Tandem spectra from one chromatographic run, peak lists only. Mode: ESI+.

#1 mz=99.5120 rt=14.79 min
97.0093  100, 88.0034  42, 96.0092  18, 87.0040  17, 89.0018  11, 98.0079  8, 77.9967  7, 78.9989  7,
74.9356  4, 79.9946  3, 92.9463  3, 96.9583  2, 93.0009  2, 88.0557  1, 82.9892  1, 83.9835  1

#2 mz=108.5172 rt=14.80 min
98.0132  100, 87.0039  67, 96.0096  64, 86.0064  46, 95.0117  21, 107.0165  17, 77.0002  11, 77.9986  10,
88.0239  8, 99.0124  8, 77.0589  7, 99.9475  7, 104.0175  7, 104.0374  6, 95.9843  6, 97.0006  6,
105.0108  6, 82.9967  5, 100.0119  5

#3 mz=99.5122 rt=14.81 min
97.0091  100, 88.0035  48, 87.0037  47, 96.0092  35, 98.0057  18, 77.9992  11, 90.9472  4, 78.9991  3,
89.0030  3, 95.0096  3, 92.9490  2, 96.9666  2, 92.9981  2

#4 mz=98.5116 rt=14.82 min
87.0035  100, 96.0096  42, 97.0092  31, 77.9982  21, 86.0065  14, 90.9472  14, 88.0046  13, 95.0126  5,
87.0371  3, 89.0086  2, 87.0803  2, 90.0064  2, 82.9891  2

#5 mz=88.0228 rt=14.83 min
86.0070  100, 86.0314  18, 79.0134  16, 84.0002  16, 78.9982  14

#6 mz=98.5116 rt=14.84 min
87.0041  100, 96.0096  77, 77.9992  8, 95.0118  8, 86.0073  8, 82.9973  5, 97.0095  5, 90.9471  4,
88.0035  3, 88.9512  3, 83.9987  3, 92.0034  2, 86.9314  2, 79.0167  2, 87.9636  2

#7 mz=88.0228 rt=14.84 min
86.0066  100, 77.9994  15, 85.9083  11, 76.9310  5

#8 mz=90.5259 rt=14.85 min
87.0040  100, 88.0229  15, 77.9986  9, 79.0182  4, 88.0038  4

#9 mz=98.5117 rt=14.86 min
87.0037  100, 96.0085  57, 90.9465  9, 77.9974  6, 97.0083  6, 95.0109  4, 95.9817  2, 86.0072  2,
82.9965  2, 86.9731  1, 76.9992  1, 88.0238  1

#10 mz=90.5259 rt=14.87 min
87.0039  100, 77.9983  10, 88.0231  9, 79.0174  3, 88.0047  3

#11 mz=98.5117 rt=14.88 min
87.0041  100, 96.0088  71, 77.9985  15, 95.0102  5, 86.0068  4, 82.9960  2, 90.9450  2, 93.8682  2,
96.9972  2, 97.0109  1, 86.9680  1, 88.0024  1

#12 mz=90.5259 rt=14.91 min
87.0036  100, 77.9986  9, 88.0225  4, 88.0032  4, 79.0190  1

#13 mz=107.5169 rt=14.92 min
86.0052  100, 97.9544  36, 77.0027  28, 79.9946  28, 93.0196  28, 96.0063  28, 88.0229  26, 98.0169  25,
106.0122  25, 87.0035  20, 95.0109  20, 79.0214  19, 94.9981  17

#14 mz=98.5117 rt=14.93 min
87.0040  100, 96.0095  69, 77.9987  16, 86.0057  7, 95.0096  4, 97.0097  4, 90.9451  4, 92.0010  2,
88.0037  2, 88.0151  1, 88.9512  1

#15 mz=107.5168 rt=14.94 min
86.0070  100, 95.0115  33, 93.0202  29, 79.0186  17, 87.0037  15, 96.0122  15, 97.9535  14, 95.0309  13,
104.0175  13, 88.9543  12, 83.0108  10, 79.9366  6

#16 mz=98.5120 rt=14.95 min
87.0041  100, 96.0091  36, 77.9989  15, 90.9480  5, 86.0069  5, 97.0095  4, 88.0045  4, 95.0106  2,
82.9953  2

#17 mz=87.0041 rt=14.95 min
87.0039  100, 84.9594  15, 77.9988  10, 82.9973  3, 82.9396  1, 81.9361  1, 74.9351  1, 79.9408  1,
85.0771  1

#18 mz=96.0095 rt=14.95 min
87.0038  100, 96.0090  45, 86.0059  37, 90.9474  10, 77.9995  7, 77.0019  6, 92.0179  6, 76.9865  2,
94.0633  2, 77.9411  2, 89.9636  2

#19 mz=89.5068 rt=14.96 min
87.0040  100, 77.9989  10, 86.0064  6, 88.0044  3, 82.9973  1

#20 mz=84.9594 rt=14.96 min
84.9584  100, 77.9998  14, 74.9384  9

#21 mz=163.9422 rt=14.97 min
84.9602  100, 125.9846  16, 102.9686  16, 80.9438  13, 117.9574  12, 138.9883  12, 113.9612  11, 91.0564  10,
142.9654  9, 108.9556  9, 126.0163  8, 137.9686  8, 158.0397  8, 128.9481  7, 97.9604  7, 153.9568  7,
161.9746  6, 128.9380  6, 130.9418  6, 155.0525  6, 162.0251  6, 154.9484  6

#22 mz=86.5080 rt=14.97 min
84.9599  100, 77.9989  39, 82.9951  17, 81.9361  15, 78.9969  8

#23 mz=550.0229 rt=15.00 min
526.9940  100, 527.4921  23, 115.9584  18, 247.9306  13, 133.9683  12, 527.9927  10, 526.4991  9, 508.9771  8,
529.0071  7, 246.9177  7, 526.0027  6, 319.9346  6, 151.9793  6, 431.9451  6, 113.9632  5, 257.9409  4,
115.0423  4, 189.9133  4, 321.9238  4, 365.6974  4, 496.3810  4, 166.0329  4

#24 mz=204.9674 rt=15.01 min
163.9395  100, 84.9619  72, 158.9862  63, 162.9738  59, 177.9860  40, 182.9734  21, 115.9794  21, 101.9554  19,
159.9683  19, 128.9521  19, 145.9318  19, 181.9536  18, 181.8919  17, 114.9729  16, 133.9901  16, 180.9834  16,
89.9632  16, 117.9606  16, 186.9603  16, 125.0324  15, 125.9842  15, 161.9860  15

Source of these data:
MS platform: maXis
Run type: pooled QC
Title: CalTech murine model autism study
Tags: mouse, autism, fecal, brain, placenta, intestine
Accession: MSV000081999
